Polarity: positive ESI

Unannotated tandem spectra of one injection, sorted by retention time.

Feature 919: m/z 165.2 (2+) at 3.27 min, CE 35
146.3 3
156.7 100
184.2 4

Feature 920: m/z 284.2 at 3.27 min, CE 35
124.1 5
142.1 35
266.1 100

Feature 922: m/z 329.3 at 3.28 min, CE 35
112.1 20
129.1 47
183.3 7
184.2 15
203.3 15
255.3 100
256.2 6
311.3 31
312.3 24

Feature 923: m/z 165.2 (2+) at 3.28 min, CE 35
146.2 3
156.7 100
184.2 4

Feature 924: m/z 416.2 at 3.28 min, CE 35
236.2 4
254.2 100

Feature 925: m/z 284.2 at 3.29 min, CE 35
124.1 5
142.1 35
266.2 100

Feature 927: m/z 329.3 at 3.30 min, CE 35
112.1 20
129.1 47
183.3 7
184.2 16
203.3 16
255.2 100
256.3 6
311.3 29
312.3 23

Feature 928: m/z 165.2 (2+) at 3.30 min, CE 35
146.2 3
156.7 100
184.2 4

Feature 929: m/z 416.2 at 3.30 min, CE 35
236.2 4
254.2 100

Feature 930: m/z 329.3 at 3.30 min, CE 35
112.1 20
129.1 49
130.1 4
183.2 7
184.2 16
203.2 15
255.2 100
256.2 17
311.3 28
312.3 24
313.3 4

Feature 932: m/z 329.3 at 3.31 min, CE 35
112.1 21
129.1 48
183.2 7
184.2 15
203.3 15
255.3 100
256.3 6
311.3 28
312.3 23

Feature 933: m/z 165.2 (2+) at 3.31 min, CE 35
146.2 3
156.7 100
184.2 4

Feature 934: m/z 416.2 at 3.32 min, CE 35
236.2 5
254.2 100

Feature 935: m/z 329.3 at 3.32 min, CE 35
112.1 21
129.1 49
130.1 4
183.2 8
184.2 15
203.3 15
255.3 100
256.3 17
311.3 30
312.3 27
313.4 5

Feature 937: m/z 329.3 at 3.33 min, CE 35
112.1 22
129.1 46
183.2 7
184.2 17
203.3 15
255.3 100
256.3 6
311.3 29
312.3 22

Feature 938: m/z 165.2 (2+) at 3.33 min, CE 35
146.2 3
156.7 100
184.2 4

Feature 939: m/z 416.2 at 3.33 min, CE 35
236.2 5
254.2 100

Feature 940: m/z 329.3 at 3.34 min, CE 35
112.1 20
129.2 50
130.1 4
183.3 7
184.2 16
203.3 15
255.2 100
256.2 17
311.3 29
312.3 25
313.3 4

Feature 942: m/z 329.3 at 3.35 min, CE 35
112.2 19
129.1 44
183.2 7
184.2 15
203.2 14
255.3 100
256.3 6
311.3 29
312.3 22

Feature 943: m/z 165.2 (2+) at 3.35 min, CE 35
146.2 3
156.7 100
184.1 3

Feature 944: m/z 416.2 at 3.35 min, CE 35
236.2 5
254.2 100

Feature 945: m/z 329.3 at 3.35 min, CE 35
112.1 21
129.1 51
130.2 4
183.2 8
184.2 15
203.3 15
255.2 100
256.3 20
311.3 30
312.3 26
313.3 5

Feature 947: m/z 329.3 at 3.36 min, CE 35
112.1 20
129.1 48
183.2 7
184.2 16
203.3 16
255.2 100
256.3 8
311.3 31
312.3 22

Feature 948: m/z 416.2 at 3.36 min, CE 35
236.2 5
254.2 100

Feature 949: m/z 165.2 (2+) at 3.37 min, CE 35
146.2 3
156.7 100
184.2 4

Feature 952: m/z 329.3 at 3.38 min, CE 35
112.1 21
129.1 46
183.2 7
184.2 15
203.2 15
255.2 100
256.2 5
311.3 29
312.3 23

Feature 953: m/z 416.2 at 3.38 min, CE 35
236.2 5
254.2 100

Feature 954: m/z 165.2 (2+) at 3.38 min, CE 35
146.2 3
156.8 100
184.2 4

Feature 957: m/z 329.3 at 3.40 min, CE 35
112.1 21
129.2 51
183.2 7
184.2 17
203.3 14
255.3 100
256.2 8
311.3 32
312.3 22

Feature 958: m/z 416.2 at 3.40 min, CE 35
236.2 5
254.2 100

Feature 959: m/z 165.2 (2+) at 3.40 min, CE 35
146.2 3
156.7 100
184.1 4

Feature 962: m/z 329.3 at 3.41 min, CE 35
112.1 20
129.1 46
183.2 6
184.2 16
203.2 16
255.3 100
256.3 8
311.3 28
312.3 22

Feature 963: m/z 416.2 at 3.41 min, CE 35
236.2 5
254.2 100

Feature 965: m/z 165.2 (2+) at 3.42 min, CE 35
146.3 3
156.7 100
184.2 3

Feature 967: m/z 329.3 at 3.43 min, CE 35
112.1 20
129.1 47
183.3 7
184.2 14
203.2 13
255.3 100
256.3 5
311.3 31
312.3 21

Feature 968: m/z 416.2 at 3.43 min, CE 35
236.2 5
254.2 100

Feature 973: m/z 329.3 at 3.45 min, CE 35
112.1 19
129.1 48
183.2 8
184.2 14
203.2 15
255.2 100
256.3 9
311.4 30
312.3 23

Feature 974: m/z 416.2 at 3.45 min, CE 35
236.2 6
254.2 100

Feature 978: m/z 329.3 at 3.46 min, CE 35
112.1 20
129.1 49
183.2 7
184.2 15
203.2 15
255.2 100
256.2 6
311.3 28
312.3 24

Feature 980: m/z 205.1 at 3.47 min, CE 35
188.0 100

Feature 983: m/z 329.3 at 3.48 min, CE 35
112.1 22
129.1 52
183.2 7
184.2 16
203.2 16
255.2 100
256.2 8
311.3 31
312.3 23

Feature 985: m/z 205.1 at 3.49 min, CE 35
188.1 100

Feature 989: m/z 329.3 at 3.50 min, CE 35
112.1 19
129.1 46
183.2 7
184.2 16
203.2 15
255.2 100
256.2 7
311.3 31
312.3 23

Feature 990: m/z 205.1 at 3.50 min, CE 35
188.1 100

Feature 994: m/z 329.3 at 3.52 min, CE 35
112.1 21
129.2 46
183.3 7
184.2 15
203.3 15
255.3 100
256.3 6
311.4 30
312.3 22

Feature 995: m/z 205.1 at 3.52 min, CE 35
188.1 100

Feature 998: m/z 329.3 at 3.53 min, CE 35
112.1 20
129.1 48
183.2 8
184.2 16
203.2 14
255.2 100
256.2 5
311.3 30
312.3 22

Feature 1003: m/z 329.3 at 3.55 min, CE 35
112.1 20
129.2 45
183.2 6
184.2 15
203.3 14
255.3 100
256.2 5
311.3 28
312.3 23

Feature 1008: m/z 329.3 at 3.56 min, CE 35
112.1 20
129.2 47
183.2 7
184.2 16
203.2 15
255.3 100
256.3 6
311.3 28
312.3 20

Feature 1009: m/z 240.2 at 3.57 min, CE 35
222.2 100

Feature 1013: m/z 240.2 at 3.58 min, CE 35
222.2 100

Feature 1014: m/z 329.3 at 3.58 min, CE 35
112.1 21
129.1 47
183.2 7
184.2 16
203.2 16
255.2 100
256.2 6
311.4 30
312.3 22

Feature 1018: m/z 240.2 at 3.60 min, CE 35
222.1 100

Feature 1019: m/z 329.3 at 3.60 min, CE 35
112.1 20
129.1 47
183.2 8
184.2 16
203.2 16
255.2 100
256.2 5
311.3 30
312.3 23

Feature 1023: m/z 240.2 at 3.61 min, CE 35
222.1 100

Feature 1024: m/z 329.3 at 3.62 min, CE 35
112.1 20
129.1 45
183.2 8
184.2 16
203.2 16
255.2 100
256.3 4
311.3 31
312.3 22

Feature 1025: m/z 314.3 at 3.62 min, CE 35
222.2 6
226.2 6
239.4 4
240.2 18
243.3 3
257.2 12
279.3 5
296.4 24
297.3 100
298.2 16

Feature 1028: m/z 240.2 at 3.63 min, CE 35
222.1 100

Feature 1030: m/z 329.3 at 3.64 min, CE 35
112.1 20
129.1 46
167.1 3
183.2 8
184.2 16
203.2 13
255.2 100
256.2 7
311.3 31
312.3 22

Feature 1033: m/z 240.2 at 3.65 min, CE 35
222.2 100

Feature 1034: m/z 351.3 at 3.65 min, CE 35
112.1 12
129.1 36
203.3 17
205.2 10
206.2 13
223.3 3
277.2 100
278.2 10
287.1 5
333.3 36
334.3 16

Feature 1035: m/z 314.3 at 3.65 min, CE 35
222.2 5
226.2 6
240.2 17
243.2 3
257.2 10
279.3 5
296.3 21
297.2 100
298.2 10

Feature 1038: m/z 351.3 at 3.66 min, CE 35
112.1 13
129.1 35
203.3 17
205.2 9
206.2 15
277.2 100
278.2 8
287.1 6
333.3 36
334.3 16

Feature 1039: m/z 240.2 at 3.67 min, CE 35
222.2 100

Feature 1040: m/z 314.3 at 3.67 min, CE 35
222.2 5
226.2 6
240.2 17
243.2 3
257.3 11
279.3 5
296.3 24
297.3 100
298.2 10

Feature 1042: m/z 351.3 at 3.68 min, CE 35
112.1 13
129.1 34
203.3 18
205.2 9
206.2 14
277.2 100
278.2 8
287.1 5
333.3 39
334.3 18

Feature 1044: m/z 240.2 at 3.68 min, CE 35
222.2 100

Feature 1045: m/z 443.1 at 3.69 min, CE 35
263.1 12
280.1 6
281.1 13
282.1 39
305.2 9
365.1 100
366.1 12
383.1 72
384.1 5
397.1 4
410.4 4
424.2 11
425.1 26
426.1 6

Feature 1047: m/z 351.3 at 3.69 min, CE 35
112.1 13
129.1 36
203.3 17
205.2 8
206.2 15
277.2 100
278.2 6
287.1 4
333.3 37
334.3 18

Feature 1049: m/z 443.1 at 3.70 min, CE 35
263.1 17
280.0 7
281.1 14
282.1 61
305.2 7
365.1 100
366.1 10
383.0 88
384.2 7
397.1 7
407.2 4
424.2 7
425.1 26
426.1 6

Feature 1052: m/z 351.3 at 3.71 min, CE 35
112.1 12
129.1 35
203.3 17
205.2 9
206.2 14
277.2 100
278.2 8
287.1 5
333.3 36
334.3 17

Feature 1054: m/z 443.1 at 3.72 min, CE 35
262.2 11
263.1 14
280.2 10
281.1 17
282.1 75
305.1 7
365.1 100
366.1 7
383.1 81
384.1 4
397.2 9
424.2 9
425.1 36
426.1 7

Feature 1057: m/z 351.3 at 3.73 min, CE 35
112.1 12
129.1 35
203.3 15
205.2 10
206.2 14
277.2 100
278.2 8
287.2 3
333.3 36
334.3 17

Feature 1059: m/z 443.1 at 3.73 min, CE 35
262.2 8
263.1 12
280.1 6
281.1 13
282.0 100
305.1 4
323.0 4
365.1 63
366.1 7
383.1 56
397.1 6
424.2 11
425.1 27
426.1 8

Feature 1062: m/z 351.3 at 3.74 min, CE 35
112.1 12
129.1 36
203.3 17
205.2 8
206.2 14
277.2 100
278.2 6
333.3 34
334.3 16

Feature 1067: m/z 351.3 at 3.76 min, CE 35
112.2 11
129.1 36
203.3 15
205.2 9
206.2 14
277.2 100
278.3 6
333.3 34
334.3 16

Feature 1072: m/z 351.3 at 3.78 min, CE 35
112.1 12
129.1 35
203.2 15
205.2 8
206.2 14
277.2 100
278.2 7
333.3 34
334.3 16

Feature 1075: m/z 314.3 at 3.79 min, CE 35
222.2 5
226.2 7
239.3 4
240.3 17
257.3 10
279.3 7
296.3 39
297.2 100
298.2 11

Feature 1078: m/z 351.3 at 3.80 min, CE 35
112.1 11
129.2 35
203.3 14
205.2 9
206.2 15
277.3 100
278.2 7
333.3 35
334.3 17

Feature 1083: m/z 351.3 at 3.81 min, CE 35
112.1 13
129.2 35
203.3 16
205.2 9
206.2 16
277.2 100
278.2 8
333.3 38
334.3 18

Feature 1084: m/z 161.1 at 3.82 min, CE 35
144.0 100

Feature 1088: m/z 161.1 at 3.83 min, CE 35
144.1 100

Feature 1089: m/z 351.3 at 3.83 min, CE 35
112.1 13
129.1 36
203.2 14
205.2 8
206.2 15
277.2 100
278.2 11
333.3 35
334.3 18

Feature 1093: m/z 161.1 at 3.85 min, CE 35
144.1 100

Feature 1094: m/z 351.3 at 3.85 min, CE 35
112.1 11
129.1 38
203.3 15
205.2 9
206.2 14
277.2 100
278.2 6
333.3 38
334.3 16

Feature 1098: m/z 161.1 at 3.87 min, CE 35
144.1 100

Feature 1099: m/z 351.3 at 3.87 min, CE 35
112.1 12
129.1 35
203.2 14
205.2 8
206.2 16
223.3 4
277.3 100
278.2 9
333.3 40
334.3 19

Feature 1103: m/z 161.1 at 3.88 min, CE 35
144.0 100

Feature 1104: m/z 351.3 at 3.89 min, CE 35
112.1 12
129.1 37
203.3 15
205.2 9
206.2 16
277.2 100
278.2 7
333.3 43
334.3 19

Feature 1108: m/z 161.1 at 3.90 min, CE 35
144.1 100

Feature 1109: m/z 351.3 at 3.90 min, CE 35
112.1 11
129.1 33
203.2 14
205.2 8
206.2 15
277.2 100
278.2 9
333.2 51
334.3 21
